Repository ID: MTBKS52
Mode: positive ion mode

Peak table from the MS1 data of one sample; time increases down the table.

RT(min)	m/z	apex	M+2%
5.74	110.021	2.3e1	-
5.74	112.966	1.0e1	-
5.75	117.965	9.7e0	-
5.76	172.001	1.1e1	-
5.77	213.152	2.1e1	-
5.77	143.046	9.1e0	-
5.78	599.142	1.2e1	-
5.80	154.993	1.6e1	-
5.80	114.972	1.1e1	-
5.81	579.137	4.4e1	-
5.82	139.994	1.0e1	-
5.84	145.933	1.4e1	-
5.84	141.964	3.9e1	-
5.84	159.974	1.3e1	-
5.86	130.012	1.2e1	-
5.86	182.986	1.0e1	-
5.87	111.989	2.0e1	-
5.87	156.970	1.1e1	-
5.87	1123.123	9.1e0	-
5.89	237.963	4.6e1	-
5.90	139.041	3.2e1	-
5.90	329.990	3.2e1	-
5.90	238.957	9.1e0	-
5.91	232.986	9.4e0	-
5.93	689.228	2.4e1	-
5.93	171.999	1.8e1	-
5.93	169.982	1.4e1	-
5.93	115.966	1.4e1	-
5.94	186.962	3.8e1	-
5.94	358.152	2.4e1	-
5.94	689.206	1.5e1	-
5.94	111.524	1.0e1	-
5.95	1023.599	3.2e1	-
5.95	112.019	3.1e1	-
5.96	114.975	1.5e1	-
5.97	241.890	8.2e0	-
5.98	100.512	1.4e1	-
5.98	171.994	1.4e1	-
5.99	115.970	1.4e1	-
6.00	211.138	2.1e1	-
6.04	149.953	1.0e1	-
6.06	353.093	1.1e1	-
6.07	139.994	1.0e1	-
6.08	659.203	2.4e1	-
6.10	158.007	3.6e1	-
6.10	331.089	1.3e1	-
6.11	671.197	2.0e1	-
6.11	114.976	1.0e1	-
6.11	149.963	8.8e0	-
6.12	159.973	1.7e1	-
6.12	112.958	1.1e1	-
6.16	112.965	1.3e1	-
6.16	130.014	1.4e1	-
6.17	115.968	2.0e1	-
6.17	171.997	1.2e1	-
6.21	114.973	1.1e1	-
6.25	112.519	8.1e0	-
6.26	126.962	8.1e0	-
6.27	169.979	1.4e1	-
6.27	145.933	1.2e1	-
6.28	689.223	3.4e1	-
6.28	331.088	1.3e1	-
6.29	110.020	2.2e1	-
6.29	130.013	1.7e1	-
6.30	287.061	3.3e1	-
6.30	112.961	2.0e1	-
6.31	186.963	4.5e1	-
6.31	143.040	1.0e1	-
6.32	179.147	2.4e1	-
6.32	431.143	1.7e1	-
6.32	117.937	1.3e1	-
6.33	114.972	9.5e0	-
6.34	112.965	1.4e1	-
6.35	669.188	2.2e1	-
6.35	115.972	1.5e1	-
6.35	154.998	1.5e1	-
6.38	111.989	2.5e1	-
6.38	117.965	8.7e0	-
6.39	145.934	1.8e1	-
6.40	558.185	1.5e1	-
6.40	159.969	1.0e1	-
6.41	557.171	5.2e1	-
6.41	763.252	1.7e1	-
6.41	874.208	1.3e1	-
6.42	111.521	1.4e1	-
6.42	114.971	1.2e1	-
6.44	172.000	1.1e1	-
6.44	169.983	1.6e1	-
6.45	115.970	1.9e1	-
6.45	159.972	1.9e1	-
6.45	143.963	1.0e1	-
6.47	112.018	3.2e1	-
6.48	419.106	3.9e1	-
6.50	114.973	1.7e1	-
6.51	823.332	1.1e1	-
6.52	241.896	1.0e1	-
6.53	111.523	8.1e0	-
6.54	145.936	1.7e1	-
6.54	143.046	8.1e0	-
6.55	186.962	4.9e1	-
6.56	158.008	3.0e1	-
6.56	111.988	1.9e1	-
6.57	130.012	2.0e1	-
6.57	102.015	1.4e1	-
6.58	159.971	1.6e1	-
6.58	117.938	1.3e1	-
6.63	154.996	1.6e1	-
6.63	102.018	1.3e1	-
6.63	139.992	1.2e1	-
6.65	169.985	2.0e1	-
6.65	171.999	1.3e1	-
6.65	241.889	1.1e1	-
6.67	141.967	3.3e1	-
6.67	100.511	1.7e1	-
6.70	169.982	1.8e1	-
6.72	111.988	2.1e1	-
6.73	158.009	3.1e1	-
6.73	110.023	2.0e1	-
6.75	126.960	9.1e0	-
6.76	141.964	3.9e1	-
6.76	111.985	2.4e1	-
6.77	186.962	4.5e1	-
6.77	115.967	1.9e1	-
6.77	159.969	1.4e1	-
6.80	169.983	2.0e1	-
6.82	241.891	1.5e1	-
6.82	112.961	1.5e1	-
6.82	139.992	1.4e1	-
6.83	153.983	1.2e1	-
6.84	100.508	1.2e1	-
6.85	182.978	1.5e1	-
6.85	102.016	1.3e1	-
6.86	130.015	2.5e1	-
6.87	117.962	1.1e1	-
6.87	117.941	1.0e1	-
6.88	158.004	2.6e1	-
6.88	111.988	2.1e1	-
6.88	159.970	1.6e1	-
6.93	154.990	1.8e1	-
6.93	139.990	1.7e1	-
6.94	172.001	1.5e1	-
6.96	143.041	1.0e1	-
6.97	112.963	2.2e1	-
6.99	186.963	4.7e1	-
6.99	130.012	1.8e1	-
7.00	112.019	3.5e1	-
7.00	241.887	1.2e1	-
7.01	142.966	9.1e0	-
7.02	497.148	2.5e1	-
7.02	112.960	1.5e1	-
7.03	141.963	3.5e1	-
7.04	111.522	1.4e1	-
7.07	102.020	1.3e1	-
7.08	154.994	2.0e1	-
7.09	111.987	2.7e1	-
7.12	100.511	1.7e1	-
7.12	169.981	1.5e1	-
7.13	145.934	1.9e1	-
7.15	112.962	2.0e1	-
7.15	115.967	1.8e1	-
7.15	266.065	5.2e1	-
7.15	374.294	4.4e1	-
7.15	135.119	1.6e1	-
7.15	362.148	1.0e1	-
7.16	385.157	4.8e1	-
7.16	352.233	4.1e1	-
7.16	149.138	3.8e1	-
7.16	681.424	2.8e1	-
7.16	235.174	2.2e1	-
7.16	163.040	9.1e0	-
7.17	713.380	3.5e1	-
7.17	257.195	2.6e1	-
7.17	159.123	1.8e1	-
7.19	557.177	2.0e1	-
7.20	159.969	1.2e1	-
7.20	498.163	8.1e0	-
7.21	112.017	3.3e1	-
7.23	112.953	1.3e1	-
7.24	141.964	3.4e1	-
7.24	149.955	1.0e1	-
7.26	115.969	2.1e1	-
7.26	102.016	1.2e1	-
7.26	258.892	1.2e1	-
7.26	184.996	1.1e1	-
7.26	111.524	1.0e1	-
7.29	145.935	1.3e1	-
7.29	113.018	8.1e0	-
7.30	528.169	4.6e1	-
7.30	141.967	3.7e1	-
7.31	110.021	2.8e1	-
7.31	112.020	3.3e1	-
7.31	111.522	1.1e1	-
7.32	169.985	1.7e1	-
7.32	139.990	1.5e1	-
7.33	130.012	2.1e1	-
7.33	112.518	1.0e1	-
7.35	141.963	4.1e1	-
7.35	143.043	1.0e1	-
7.36	112.961	2.1e1	-
7.36	155.003	1.0e1	-
7.36	199.993	8.1e0	-
7.37	241.894	1.4e1	-
7.37	145.932	1.1e1	-
7.39	115.967	1.8e1	-
7.39	114.973	1.6e1	-
7.40	154.991	2.2e1	-
7.41	184.982	1.2e1	-
7.42	130.012	1.4e1	-
7.42	139.029	1.2e1	-
7.43	111.524	1.2e1	-
7.44	154.997	1.5e1	-
7.44	112.961	1.4e1	-
7.45	158.008	3.0e1	-
7.45	159.971	1.6e1	-
7.45	112.519	1.0e1	-
7.47	184.990	1.2e1	-
7.48	169.983	1.7e1	-
7.48	115.971	1.6e1	-
7.48	241.894	1.2e1	-
7.49	111.988	2.9e1	-
7.50	102.017	1.1e1	-
7.53	165.133	3.8e1	-
7.53	147.121	3.1e1	-
7.53	238.074	2.2e1	-
7.53	111.521	1.5e1	-
7.54	186.963	4.5e1	-
7.55	112.962	1.2e1	-
7.56	169.986	1.7e1	-
7.58	713.407	1.3e1	-
7.59	387.174	5.1e1	-
7.59	376.309	4.7e1	-
7.59	685.461	4.4e1	-
7.59	278.223	4.3e1	-
7.59	362.298	3.9e1	-
7.59	348.283	2.7e1	-
7.59	720.417	2.1e1	-
7.59	167.146	1.9e1	-
7.59	179.147	1.7e1	-
7.59	213.152	4.0e1	-
7.59	133.104	2.5e1	-
7.59	135.121	2.0e1	-
7.59	768.330	1.5e1	-
7.59	125.098	1.1e1	-
7.59	767.324	1.1e1	-
7.59	356.061	9.1e0	-
7.60	177.131	4.2e1	-
7.60	267.067	2.7e1	-
7.60	115.971	1.6e1	-
7.60	712.418	1.3e1	-
7.60	195.592	1.0e1	-
7.61	159.120	2.9e1	-
7.61	613.301	1.0e1	-
7.62	184.987	9.7e0	-
7.63	323.088	1.8e1	-
7.63	165.138	9.1e0	-
7.64	110.019	2.2e1	-
7.64	258.893	1.1e1	-
7.64	111.524	1.0e1	-
7.65	171.998	1.4e1	-
7.65	112.518	8.1e0	-
7.66	111.983	2.3e1	-
7.66	130.011	1.3e1	-
7.69	169.989	1.6e1	-
7.69	309.112	1.5e1	-
7.69	109.107	8.1e0	-
7.70	271.092	4.7e1	46
7.70	119.090	2.9e1	-
7.70	137.139	2.2e1	-
7.70	239.078	1.8e1	-
7.70	133.105	1.4e1	-
7.70	487.253	9.1e0	-
7.70	180.152	3.8e1	-
7.70	467.266	8.1e0	-
7.71	111.992	2.1e1	-
7.72	141.962	3.5e1	-
7.73	154.998	1.4e1	-
7.75	186.961	4.5e1	-
7.75	111.521	1.6e1	-
7.75	236.943	9.1e0	-
7.77	145.934	8.8e0	-
7.78	172.000	1.7e1	-
7.78	111.525	1.0e1	-
7.78	137.993	8.1e0	-
7.79	169.984	2.0e1	-
7.81	241.888	1.9e1	-
7.81	115.968	1.9e1	-
7.81	159.968	1.2e1	-
7.83	145.938	2.1e1	-
7.83	139.992	2.0e1	-
7.85	114.972	1.7e1	-
7.85	112.961	1.7e1	-
7.85	182.979	1.6e1	-
7.85	236.940	8.1e0	-
7.86	100.510	1.8e1	-
7.86	145.933	1.5e1	-
7.86	158.008	3.2e1	-
7.86	130.015	1.5e1	-
7.86	114.975	1.4e1	-
7.89	159.972	1.6e1	-
7.90	114.967	1.1e1	-
7.92	143.965	1.8e1	-
7.92	154.994	1.7e1	-
7.93	110.021	3.1e1	-
7.93	303.886	1.0e1	-
7.94	141.962	3.8e1	-
7.94	638.252	1.8e1	-
7.97	117.937	1.0e1	-
7.97	171.995	1.4e1	-
7.97	165.991	9.0e0	-
7.98	145.931	1.4e1	-
7.98	126.958	1.3e1	-
7.98	303.893	8.1e0	-
7.99	117.963	1.4e1	-
8.01	169.983	2.5e1	-
8.02	184.988	1.4e1	-
8.04	115.968	2.4e1	-
8.04	114.976	1.6e1	-
8.05	154.992	1.7e1	-
8.06	159.968	1.7e1	-
8.06	130.012	1.6e1	-
8.07	557.170	8.1e0	-
8.09	126.964	1.2e1	-
8.10	143.968	1.4e1	-
8.10	144.990	9.1e0	-
8.11	117.937	8.5e0	-
8.12	111.989	2.3e1	-
8.13	172.000	1.5e1	-
8.13	258.892	1.3e1	-
8.14	113.020	1.2e1	-
8.14	149.029	1.1e1	-
8.15	145.937	1.4e1	-
8.15	303.899	1.4e1	-
8.15	141.003	8.1e0	-
8.17	139.987	1.7e1	-
8.17	159.970	1.4e1	-
8.18	184.985	1.8e1	-
8.18	100.512	1.8e1	-
8.18	154.998	1.5e1	-
8.19	236.944	1.0e1	-
8.19	143.046	9.1e0	-
8.19	158.008	3.0e1	-
8.19	143.963	1.6e1	-
8.20	112.961	1.6e1	-
8.20	102.016	1.2e1	-
8.21	130.016	1.3e1	-
8.22	117.939	1.1e1	-
8.23	139.994	1.8e1	-
8.24	303.890	1.1e1	-
8.24	117.962	1.1e1	-
8.25	131.973	8.1e0	-
8.28	228.205	4.5e1	-
8.30	115.967	1.8e1	-
8.30	193.163	1.3e1	-
8.31	169.981	2.3e1	-
8.31	111.523	1.5e1	-
8.32	158.011	2.3e1	-
8.32	154.994	1.7e1	-
8.34	141.966	4.2e1	-
8.35	100.011	8.1e0	-
8.35	102.015	1.3e1	-
8.36	169.985	1.6e1	-
8.38	114.969	8.4e0	-
8.39	158.007	2.6e1	-
8.39	158.166	8.1e0	-
8.41	241.892	1.6e1	-
8.42	130.014	1.4e1	-
8.45	102.012	1.1e1	-
8.46	172.000	1.7e1	-
8.46	113.020	1.1e1	-
8.48	117.936	1.1e1	-
8.49	115.971	2.2e1	-
8.49	130.014	1.2e1	-
8.51	111.987	3.0e1	-
8.52	141.966	3.9e1	-
8.53	111.521	1.5e1	-
8.57	159.969	1.7e1	-
8.57	111.524	1.4e1	-
8.57	184.988	1.1e1	-
8.60	145.931	1.9e1	-
8.60	236.939	1.1e1	-
8.61	115.967	2.2e1	-
8.63	114.974	1.5e1	-
8.63	117.933	8.1e0	-
8.63	159.971	1.3e1	-
8.65	111.984	2.2e1	-
8.65	154.999	2.0e1	-
8.65	165.996	1.1e1	-
8.68	130.010	1.6e1	-
8.68	117.966	1.0e1	-
8.68	165.988	9.0e0	-
8.69	141.964	4.4e1	-
8.73	111.520	1.8e1	-
8.73	303.885	8.1e0	-
8.74	111.989	2.2e1	-
8.74	182.987	1.7e1	-
8.76	115.965	1.8e1	-
8.77	159.975	1.7e1	-
8.77	171.997	1.2e1	-
8.77	112.520	8.7e0	-
8.79	112.966	1.7e1	-
